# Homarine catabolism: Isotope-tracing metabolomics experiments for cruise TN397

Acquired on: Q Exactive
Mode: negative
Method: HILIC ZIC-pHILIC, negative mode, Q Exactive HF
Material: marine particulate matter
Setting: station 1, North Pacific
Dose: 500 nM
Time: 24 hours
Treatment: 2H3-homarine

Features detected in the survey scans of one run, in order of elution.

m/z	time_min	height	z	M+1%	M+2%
92.0242	19.18	3.5e5	-	-	-
145.0510	19.18	3.2e5	-	-	-
122.0349	19.18	2.5e5	-	-	-
95.0239	19.18	2.1e5	-	-	-
76.9868	19.18	2.0e5	-	-	-
61.0270	19.18	7.3e4	-	-	-
146.0713	19.18	4.4e4	-	-	-
84.0272	19.18	3.8e4	-	-	-
66.0084	19.20	1.6e5	-	-	-
118.0399	19.20	1.5e5	-	-	-
108.0192	19.20	1.1e5	-	-	-
132.0193	19.20	3.9e4	-	-	-
211.9117	19.21	4.4e4	-	-	-
136.0506	19.23	3.3e5	-	-	-
82.0286	19.23	3.1e5	-	-	-
148.0507	19.23	2.9e5	-	-	-
105.0447	19.23	2.4e5	-	-	-
134.0349	19.23	2.2e5	-	-	-
110.0348	19.23	2.2e5	-	-	-
124.0505	19.23	2.0e5	-	-	-
107.0239	19.23	1.9e5	-	-	-
123.0553	19.23	1.9e5	-	-	-
125.0346	19.23	1.3e5	-	-	-
139.0503	19.23	6.2e4	-	-	-
110.0236	19.23	5.2e4	-	-	-
112.0393	19.23	4.4e4	-	-	-
61.0034	19.26	4.4e4	-	-	-
61.0010	19.31	4.0e5	-	-	-
92.0242	19.31	2.9e5	-	-	-
136.0506	19.31	2.2e5	-	-	-
120.0556	19.31	1.9e5	-	-	-
134.0349	19.31	1.9e5	-	-	-
122.0349	19.31	1.7e5	-	-	-
150.0664	19.31	1.5e5	-	-	-
133.0509	19.31	1.5e5	-	-	-
100.9845	19.31	1.3e5	-	-	-
107.0239	19.31	1.2e5	-	-	-
159.0667	19.31	1.2e5	-	-	-
147.0667	19.31	9.8e4	-	-	-
96.0555	19.31	9.6e4	-	-	-
199.1699	19.31	4.3e4	-	-	-
198.9555	19.31	3.8e4	-	-	-
61.0270	19.34	7.2e4	-	-	-
61.0368	19.36	5.9e4	-	-	-
214.9333	19.36	4.5e4	-	-	-
136.9390	19.39	7.3e4	-	-	-
61.0066	19.40	6.0e4	-	-	-
61.9966	19.43	3.7e5	-	-	-
122.0347	19.45	1.3e5	-	-	-
72.9919	19.47	4.8e4	-	-	-
87.0075	19.51	1.2e5	-	-	-
157.0510	19.51	1.2e5	-	-	-
76.9868	19.51	6.5e4	-	-	-
71.0127	19.51	4.7e4	-	-	-
138.0300	19.51	4.0e4	-	-	-
61.0174	19.54	3.1e5	-	-	-
65.9974	19.54	5.6e4	-	-	-
102.0549	19.54	4.9e4	-	-	-
66.0084	19.56	1.1e5	-	-	-
61.0270	19.56	8.0e4	-	-	-
116.0243	19.56	5.9e4	-	-	-
109.9409	19.56	4.1e4	-	-	-
132.0557	19.57	3.7e5	-	-	-
145.0510	19.57	2.6e5	-	-	-
148.0507	19.57	2.0e5	-	-	-
122.0348	19.57	1.8e5	-	-	-
136.0506	19.57	1.8e5	-	-	-
120.0556	19.57	1.7e5	-	-	-
134.0349	19.57	1.6e5	-	-	-
93.0082	19.57	1.2e5	-	-	-
171.0667	19.57	1.1e5	-	-	-
119.0240	19.57	7.2e4	-	-	-
133.0397	19.57	6.5e4	-	-	-
157.0112	19.57	5.6e4	-	-	-
152.0456	19.57	4.7e4	-	-	-
173.0460	19.57	4.2e4	-	-	-
158.9245	19.57	3.7e4	-	-	-
107.0239	19.59	1.3e5	-	-	-
121.0508	19.59	1.1e5	-	-	-
175.0618	19.59	8.7e4	-	-	-
121.0396	19.59	8.6e4	-	-	-
149.0459	19.59	6.6e4	-	-	-
162.0665	19.59	5.9e4	-	-	-
138.0664	19.59	5.5e4	-	-	-
69.0082	19.59	5.5e4	-	-	-
187.0619	19.59	4.8e4	-	-	-
130.0400	19.62	2.4e5	-	-	-
105.0447	19.62	2.3e5	-	-	-
131.0353	19.62	2.2e5	-	-	-
163.0617	19.62	1.8e5	-	-	-
90.0086	19.62	1.8e5	-	-	-
118.0400	19.62	1.6e5	-	-	-
133.0509	19.62	1.5e5	-	-	-
144.0557	19.62	7.6e4	-	-	-
96.0556	19.62	6.6e4	-	-	-
172.0620	19.62	6.0e4	-	-	-
177.0775	19.62	5.8e4	-	-	-
160.0508	19.62	5.7e4	-	-	-
186.0778	19.62	5.7e4	-	-	-
146.0714	19.62	5.1e4	-	-	-
110.0429	19.62	5.1e4	-	-	-
135.0553	19.62	4.9e4	-	-	-
146.0350	19.62	4.2e4	-	-	-
119.0604	19.62	4.2e4	-	-	-
61.0084	19.64	5.3e4	-	-	-
61.0049	19.65	5.8e4	-	-	-
214.0810	19.67	8.8e4	-	-	-
123.0189	19.68	4.8e4	-	-	-
140.0455	19.68	4.0e4	-	-	-
112.9845	19.70	4.3e4	-	-	-
211.9119	19.70	4.2e4	-	-	-
180.9574	19.70	4.0e4	-	-	-
194.9055	19.72	4.2e4	-	-	-
152.0457	19.73	4.2e4	-	-	-
214.9333	19.75	4.2e4	-	-	-
61.1153	19.76	1.5e5	-	-	-
188.9538	19.78	5.9e4	-	-	-
173.1037	19.79	1.3e5	-	-	-
61.0267	19.79	6.0e4	-	-	-
68.0129	19.84	2.7e5	-	-	-
92.0242	19.84	2.2e5	-	-	-
136.0506	19.84	1.7e5	-	-	-
161.0460	19.84	4.5e4	-	-	-
122.0348	19.86	1.6e5	-	-	-
108.0192	19.86	9.6e4	-	-	-
137.9396	19.89	1.2e5	-	-	-
135.9441	19.92	3.1e5	-	-	-
214.0801	19.97	9.3e4	-	-	-
61.0021	19.98	2.2e5	-	-	-
122.0347	19.98	1.6e5	-	-	-
119.0240	19.98	5.0e4	-	-	-
162.0665	19.98	4.5e4	-	-	-
110.0236	19.98	3.8e4	-	-	-
107.0352	20.00	3.5e5	-	-	-
136.0506	20.00	1.5e5	-	-	-
163.0617	20.00	1.0e5	-	-	-
157.0510	20.00	6.8e4	-	-	-
69.0082	20.01	5.0e4	-	-	-
84.0191	20.01	4.2e4	-	-	-
61.0270	20.05	8.1e4	-	-	-
61.0043	20.06	4.1e4	-	-	-
82.0286	20.09	2.0e5	-	-	-
122.0349	20.09	1.6e5	-	-	-
66.0085	20.09	1.1e5	-	-	-
61.9981	20.09	7.3e4	-	-	-
61.0368	20.09	5.6e4	-	-	-
140.0455	20.09	5.3e4	-	-	-
194.9054	20.11	4.1e4	-	-	-
127.0503	20.17	4.5e4	-	-	-
117.0910	20.19	3.8e4	-	-	-
101.0232	20.21	1.5e5	-	-	-
211.9116	20.25	6.0e4	-	-	-
122.0348	20.28	2.1e5	-	-	-
61.1153	20.28	1.7e5	-	-	-
66.0084	20.31	2.5e5	-	-	-
107.0239	20.31	2.2e5	-	-	-
93.0082	20.31	1.8e5	-	-	-
108.0191	20.31	1.6e5	-	-	-
131.0354	20.31	1.4e5	-	-	-
69.0082	20.31	1.4e5	-	-	-
121.0396	20.31	1.1e5	-	-	-
84.0191	20.31	1.0e5	-	-	-
147.0667	20.31	8.2e4	-	-	-
160.0508	20.31	6.6e4	-	-	-
138.0300	20.31	5.6e4	-	-	-
146.0714	20.31	5.0e4	-	-	-
112.0393	20.31	3.8e4	-	-	-
256.9465	20.33	4.8e4	-	-	-
157.0510	20.35	8.6e4	-	-	-
61.0359	20.36	1.0e5	-	-	-
152.0457	20.38	5.3e4	-	-	-
108.0556	20.38	5.0e4	-	-	-
134.9809	20.39	1.2e5	-	-	-
133.0397	20.41	5.2e4	-	-	-
92.0242	20.42	3.7e5	-	-	-
132.0557	20.42	3.3e5	-	-	-
136.0506	20.42	2.8e5	-	-	-
82.0286	20.42	2.7e5	-	-	-
122.0349	20.42	2.6e5	-	-	-
95.0239	20.42	2.5e5	-	-	-
148.0507	20.42	2.4e5	-	-	-
145.0510	20.42	2.2e5	-	-	-
120.0556	20.42	2.1e5	-	-	-
134.0349	20.42	2.1e5	-	-	-
163.0617	20.42	1.7e5	-	-	-
110.0349	20.42	1.6e5	-	-	-
105.0447	20.42	1.6e5	-	-	-
90.0086	20.42	1.6e5	-	-	-
121.0508	20.42	1.5e5	-	-	-
130.0400	20.42	1.5e5	-	-	-
118.0399	20.42	1.4e5	-	-	-
150.0663	20.42	1.2e5	-	-	-
171.0667	20.42	1.2e5	-	-	-
133.0509	20.42	9.6e4	-	-	-
175.0618	20.42	8.9e4	-	-	-
149.0460	20.42	7.5e4	-	-	-
94.0286	20.42	7.2e4	-	-	-
119.0240	20.42	6.9e4	-	-	-
116.0244	20.42	6.3e4	-	-	-
177.0775	20.42	5.9e4	-	-	-
144.0557	20.42	5.0e4	-	-	-
173.0461	20.42	4.8e4	-	-	-
89.0133	20.42	4.7e4	-	-	-
110.0236	20.42	4.2e4	-	-	-
187.0618	20.42	3.8e4	-	-	-
61.0271	20.45	8.1e4	-	-	-
82.0286	20.50	2.1e5	-	-	-
150.0664	20.50	1.1e5	-	-	-
110.0430	20.50	4.0e4	-	-	-
214.0805	20.52	1.1e5	-	-	-
61.0087	20.52	7.4e4	-	-	-
61.9981	20.55	7.2e4	-	-	-
215.0094	20.61	4.6e4	-	-	-
61.0269	20.63	7.9e4	-	-	-
122.0348	20.69	1.4e5	-	-	-
111.0188	20.74	1.2e5	-	-	-
149.0459	20.74	7.7e4	-	-	-
67.0289	20.74	6.8e4	-	-	-
98.0348	20.74	6.7e4	-	-	-
189.0776	20.74	6.1e4	-	-	-
127.0502	20.74	3.7e4	-	-	-
132.0557	20.75	3.6e5	-	-	-
92.0242	20.75	2.7e5	-	-	-
136.0506	20.75	2.3e5	-	-	-
82.0286	20.75	2.3e5	-	-	-
145.0510	20.75	2.3e5	-	-	-
95.0239	20.75	2.0e5	-	-	-
120.0556	20.75	2.0e5	-	-	-
148.0507	20.75	1.8e5	-	-	-
134.0349	20.75	1.7e5	-	-	-
81.0446	20.75	1.7e5	-	-	-
121.0508	20.75	1.5e5	-	-	-
105.0447	20.75	1.4e5	-	-	-
131.0353	20.75	1.3e5	-	-	-
124.0505	20.75	1.3e5	-	-	-
107.0239	20.75	1.3e5	-	-	-
93.0082	20.75	1.3e5	-	-	-
163.0616	20.75	1.3e5	-	-	-
110.0348	20.75	1.3e5	-	-	-
123.0553	20.75	1.3e5	-	-	-
130.0400	20.75	1.2e5	-	-	-
90.0086	20.75	1.1e5	-	-	-
118.0400	20.75	1.0e5	-	-	-
61.9981	20.75	1.0e5	-	-	-
108.0192	20.75	1.0e5	-	-	-
157.0510	20.75	9.9e4	-	-	-
171.0669	20.75	9.8e4	-	-	-
175.0618	20.75	9.6e4	-	-	-
150.0663	20.75	9.4e4	-	-	-
133.0509	20.75	9.2e4	-	-	-
96.0080	20.75	8.0e4	-	-	-
159.0667	20.75	7.9e4	-	-	-
138.0663	20.75	7.3e4	-	-	-
147.0667	20.75	7.1e4	-	-	-
137.0346	20.75	7.0e4	-	-	-
162.0664	20.75	7.0e4	-	-	-
116.0243	20.75	6.1e4	-	-	-
152.0456	20.75	6.1e4	-	-	-
139.0503	20.75	5.5e4	-	-	-
123.0189	20.75	5.1e4	-	-	-
166.0615	20.75	4.9e4	-	-	-
112.0393	20.75	3.9e4	-	-	-
110.0236	20.75	3.7e4	-	-	-
137.9395	20.77	1.3e5	-	-	-
61.0086	20.80	7.1e4	-	-	-
61.0010	20.85	4.0e5	-	-	-
61.0271	20.85	7.8e4	-	-	-
157.0112	20.85	6.1e4	-	-	-
112.9844	20.86	4.5e4	-	-	-
61.0005	20.91	4.0e5	-	-	-
160.0508	20.92	5.8e4	-	-	-
256.9464	20.92	4.6e4	-	-	-
122.0346	20.94	1.3e5	-	-	-
144.0558	20.96	5.2e4	-	-	-
227.0572	20.96	4.5e4	-	-	-
177.0775	20.96	4.1e4	-	-	-
186.0778	20.96	3.9e4	-	-	-
92.0242	20.97	2.3e5	-	-	-
136.0506	20.97	1.8e5	-	-	-
93.0082	20.97	1.7e5	-	-	-
120.0556	20.97	1.6e5	-	-	-
115.0389	20.97	1.6e5	-	-	-
131.0354	20.97	1.5e5	-	-	-
90.0086	20.97	1.5e5	-	-	-
130.0400	20.97	1.3e5	-	-	-
163.0617	20.97	1.2e5	-	-	-
133.0509	20.97	1.2e5	-	-	-
96.0555	20.97	6.9e4	-	-	-
116.0243	20.97	6.9e4	-	-	-
162.0665	20.97	5.3e4	-	-	-
133.0397	20.97	3.9e4	-	-	-
123.0189	20.97	3.7e4	-	-	-
61.0172	20.99	3.2e5	-	-	-
174.9403	21.02	3.8e4	-	-	-
137.9395	21.08	1.2e5	-	-	-
110.0236	21.08	4.0e4	-	-	-
122.0347	21.11	2.1e5	-	-	-
108.0191	21.11	1.0e5	-	-	-
84.0191	21.11	6.5e4	-	-	-
161.0461	21.11	5.8e4	-	-	-
67.0289	21.11	5.8e4	-	-	-
177.0776	21.11	5.8e4	-	-	-
72.9919	21.11	5.2e4	-	-	-
138.0299	21.11	5.2e4	-	-	-
190.9181	21.11	3.9e4	-	-	-
61.9981	21.14	8.4e4	-	-	-
132.0557	21.16	3.8e5	-	-	-
61.0012	21.16	2.2e5	-	-	-
148.0507	21.16	2.2e5	-	-	-
90.0086	21.16	1.8e5	-	-	-
105.0447	21.16	1.8e5	-	-	-
93.0082	21.16	1.7e5	-	-	-
121.0509	21.16	1.4e5	-	-	-
130.0400	21.16	1.4e5	-	-	-
171.0669	21.16	1.1e5	-	-	-
159.0667	21.16	1.0e5	-	-	-
175.0617	21.16	8.4e4	-	-	-
119.0240	21.16	8.0e4	-	-	-
89.0133	21.16	7.5e4	-	-	-
189.0776	21.16	7.2e4	-	-	-
160.0508	21.16	6.8e4	-	-	-
116.0243	21.16	6.7e4	-	-	-
187.0619	21.16	6.2e4	-	-	-
202.0731	21.16	5.8e4	-	-	-
144.0558	21.16	5.8e4	-	-	-
133.0397	21.16	5.7e4	-	-	-
186.0779	21.16	5.0e4	-	-	-
135.0554	21.16	4.9e4	-	-	-
172.0621	21.16	4.8e4	-	-	-
120.0193	21.16	4.7e4	-	-	-
190.0729	21.16	4.1e4	-	-	-
134.0714	21.16	4.1e4	-	-	-
127.0390	21.18	3.7e4	-	-	-
61.0268	21.19	1.0e5	-	-	-
146.0351	21.21	5.7e4	-	-	-
123.0189	21.22	4.9e4	-	-	-
157.0510	21.24	1.0e5	-	-	-
147.0667	21.24	6.3e4	-	-	-
164.0458	21.24	4.9e4	-	-	-
68.0129	21.25	3.9e5	-	-	-
92.0242	21.25	3.5e5	-	-	-
65.0133	21.25	3.2e5	-	-	-
136.0506	21.25	2.7e5	-	-	-
122.0349	21.25	2.5e5	-	-	-
82.0286	21.25	2.3e5	-	-	-
145.0510	21.25	2.3e5	-	-	-
95.0239	21.25	1.9e5	-	-	-
107.0240	21.25	1.8e5	-	-	-
134.0350	21.25	1.7e5	-	-	-
131.0353	21.25	1.5e5	-	-	-
110.0349	21.25	1.5e5	-	-	-
121.0396	21.25	1.2e5	-	-	-
125.0346	21.25	1.2e5	-	-	-
140.0456	21.25	8.0e4	-	-	-
156.9423	21.25	7.6e4	-	-	-
138.0663	21.25	6.5e4	-	-	-
139.0504	21.25	6.1e4	-	-	-
173.0462	21.25	5.2e4	-	-	-
108.0556	21.25	4.9e4	-	-	-
61.0268	21.27	7.0e4	-	-	-
61.0174	21.29	2.6e5	-	-	-
100.9845	21.30	1.0e5	-	-	-
107.0351	21.35	3.8e5	-	-	-
117.0910	21.35	4.3e4	-	-	-
61.0270	21.38	6.8e4	-	-	-
61.0088	21.40	9.5e4	-	-	-
61.0175	21.46	2.8e5	-	-	-
211.9116	21.46	5.7e4	-	-	-
212.2354	21.46	4.7e4	-	-	-
116.0342	21.47	3.9e4	-	-	-
92.9588	21.47	3.8e4	-	-	-
157.0112	21.52	5.6e4	-	-	-
61.0045	21.52	4.9e4	-	-	-
100.9845	21.57	1.2e5	-	-	-
174.9404	21.57	4.0e4	-	-	-
61.0271	21.58	7.1e4	-	-	-
272.9241	21.60	5.5e4	-	-	-
121.0508	21.61	8.2e4	-	-	-
121.0396	21.61	7.4e4	-	-	-
159.0667	21.61	6.7e4	-	-	-
92.0242	21.63	2.1e5	-	-	-
66.0085	21.63	1.2e5	-	-	-
145.0510	21.63	1.2e5	-	-	-
69.0082	21.63	6.6e4	-	-	-
84.0192	21.63	4.8e4	-	-	-
132.0557	21.71	2.2e5	-	-	-
122.0349	21.71	1.5e5	-	-	-
148.0507	21.71	1.4e5	-	-	-
145.0510	21.71	1.4e5	-	-	-
130.0400	21.71	1.1e5	-	-	-
61.0270	21.71	6.1e4	-	-	-
147.0666	21.71	5.8e4	-	-	-
127.0503	21.71	5.8e4	-	-	-
80.0106	21.76	4.4e4	-	-	-
211.9121	21.79	6.7e4	-	-	-
157.0509	21.79	6.5e4	-	-	-
94.9631	21.79	6.3e4	-	-	-
162.0665	21.79	6.2e4	-	-	-
116.0243	21.79	4.9e4	-	-	-
212.2393	21.79	4.0e4	-	-	-
